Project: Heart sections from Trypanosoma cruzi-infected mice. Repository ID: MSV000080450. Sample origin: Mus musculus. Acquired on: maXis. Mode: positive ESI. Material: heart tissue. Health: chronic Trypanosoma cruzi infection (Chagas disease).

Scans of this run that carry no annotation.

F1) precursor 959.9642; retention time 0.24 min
strong (>30%): 959.968
medium (5-30%): 93.018 386.948 529.810 559.765 565.980 599.237 713.972 922.012 957.992

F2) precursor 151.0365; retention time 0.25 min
strong (>30%): 82.015 86.993 100.025 105.004 128.019
medium (5-30%): 96.988 101.028 118.035 123.014 146.029

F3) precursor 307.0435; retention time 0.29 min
strong (>30%): 307.044
medium (5-30%): 162.117 166.007 174.039 175.002 175.116 184.013 185.961 196.878 231.047

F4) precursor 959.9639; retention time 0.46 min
strong (>30%): 132.078 137.046 169.987 185.961 196.879 201.936 307.044 348.929
medium (5-30%): 203.931 959.968

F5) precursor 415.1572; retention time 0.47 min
strong (>30%): 137.046
medium (5-30%): 84.044 110.037 130.051 138.050 159.031
weak (<5%): 84.081 94.042 119.039 147.079

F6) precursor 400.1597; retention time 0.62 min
strong (>30%): 90.055 132.078 137.047
medium (5-30%): 136.062 138.049
weak (<5%): 94.040 110.036 133.075 148.005 185.018

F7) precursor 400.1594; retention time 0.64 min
strong (>30%): 90.056 132.077 137.046
medium (5-30%): 133.078 138.049
weak (<5%): 87.056 115.048 130.047 229.028 243.050

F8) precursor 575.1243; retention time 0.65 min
strong (>30%): 137.046 307.045
medium (5-30%): 126.021 136.065 159.025 174.040 175.000 214.016 223.974 272.029

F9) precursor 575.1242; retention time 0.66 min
strong (>30%): 307.045
medium (5-30%): 84.048 104.107 136.063 137.048 174.040 174.999 252.061 306.083 309.040

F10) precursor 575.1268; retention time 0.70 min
strong (>30%): 137.048 307.043
medium (5-30%): 136.062 159.030 175.001 199.982 202.987 206.970 249.993 306.072

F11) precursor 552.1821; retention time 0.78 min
strong (>30%): 152.057
medium (5-30%): 110.033 135.030 137.047 153.041 174.995
weak (<5%): 112.051 295.057 329.041 398.821

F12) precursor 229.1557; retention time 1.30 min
strong (>30%): 90.948 142.083 229.154
medium (5-30%): 103.052 117.934 118.969 132.117 137.101 172.945 207.968

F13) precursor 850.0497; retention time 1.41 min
strong (>30%): 245.935 808.001
medium (5-30%): 175.996 236.962 319.936 429.960 543.959 675.993 807.762 808.999

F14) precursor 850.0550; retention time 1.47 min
strong (>30%): 808.005
medium (5-30%): 175.991 245.937 248.915 317.940 543.964 563.966 675.991 693.988 808.999

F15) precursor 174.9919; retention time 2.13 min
strong (>30%): 84.961 102.973 130.066
medium (5-30%): 84.015 86.007 97.008 111.021 127.998 130.972 164.028

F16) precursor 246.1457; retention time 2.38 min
strong (>30%): 84.084 87.081 90.055 91.056 100.076 132.077 214.121 228.136 246.149
medium (5-30%): 118.944

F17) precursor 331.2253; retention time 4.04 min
strong (>30%): 331.225
medium (5-30%): 79.052 105.070 109.109 119.085 123.084 129.065 147.080 148.085 257.999

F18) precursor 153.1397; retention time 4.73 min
strong (>30%): 153.138
medium (5-30%): 95.025 96.081 123.092 125.109 137.093
weak (<5%): 98.082

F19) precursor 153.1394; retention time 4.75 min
strong (>30%): 153.142
medium (5-30%): 83.060 96.082 125.106

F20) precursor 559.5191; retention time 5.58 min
strong (>30%): 559.514
medium (5-30%): 86.099 89.056 162.052 213.013 218.186 334.257 341.303 463.733 475.188

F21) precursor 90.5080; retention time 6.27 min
strong (>30%): 75.316 87.006 88.002

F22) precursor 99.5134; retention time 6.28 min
strong (>30%): 97.010
medium (5-30%): 75.936 79.998 86.999 88.003 92.948 96.116
weak (<5%): 84.004 88.999 95.904

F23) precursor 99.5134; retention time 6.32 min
strong (>30%): 87.006 88.005 92.948 97.010
medium (5-30%): 74.935 75.950 90.948 98.004
weak (<5%): 87.040

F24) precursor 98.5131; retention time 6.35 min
strong (>30%): 87.006 96.011 97.010
medium (5-30%): 76.935 81.936 82.999 86.008 86.114 92.947 93.009

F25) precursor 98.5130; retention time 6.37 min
strong (>30%): 87.006 96.010 97.010
medium (5-30%): 74.937 74.996 89.003 93.011 95.993

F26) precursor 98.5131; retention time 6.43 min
strong (>30%): 87.005 90.945 96.010
medium (5-30%): 74.937 80.974 97.013

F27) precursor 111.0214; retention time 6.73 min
strong (>30%): 87.005 96.010 97.011 106.015
medium (5-30%): 86.019 90.948 98.009 99.950 107.014 108.960

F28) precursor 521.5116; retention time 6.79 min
strong (>30%): 84.048 136.061
medium (5-30%): 86.096 113.038 114.061 246.992 257.913 268.897 287.962 414.905

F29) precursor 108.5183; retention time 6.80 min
strong (>30%): 87.005 96.010
medium (5-30%): 77.000 77.999 84.003 86.007 95.013 97.955 99.950 105.015

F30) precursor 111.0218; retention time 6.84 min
strong (>30%): 87.005 88.007 96.011 97.011
medium (5-30%): 78.000 87.062 90.948 99.947 106.016 108.959

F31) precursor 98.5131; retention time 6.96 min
strong (>30%): 87.005 90.949 96.009
medium (5-30%): 78.002 84.005 86.022 91.939

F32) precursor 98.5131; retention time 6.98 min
strong (>30%): 87.004 90.948 96.011
medium (5-30%): 76.000 77.991 81.938 84.006 84.945 85.001 95.011

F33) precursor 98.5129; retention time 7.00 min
strong (>30%): 87.005 90.947 96.011
medium (5-30%): 77.956 77.999 86.009
weak (<5%): 88.952 97.009

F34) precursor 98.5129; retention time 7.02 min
strong (>30%): 87.005 90.949 96.011
medium (5-30%): 77.999 92.947
weak (<5%): 87.061
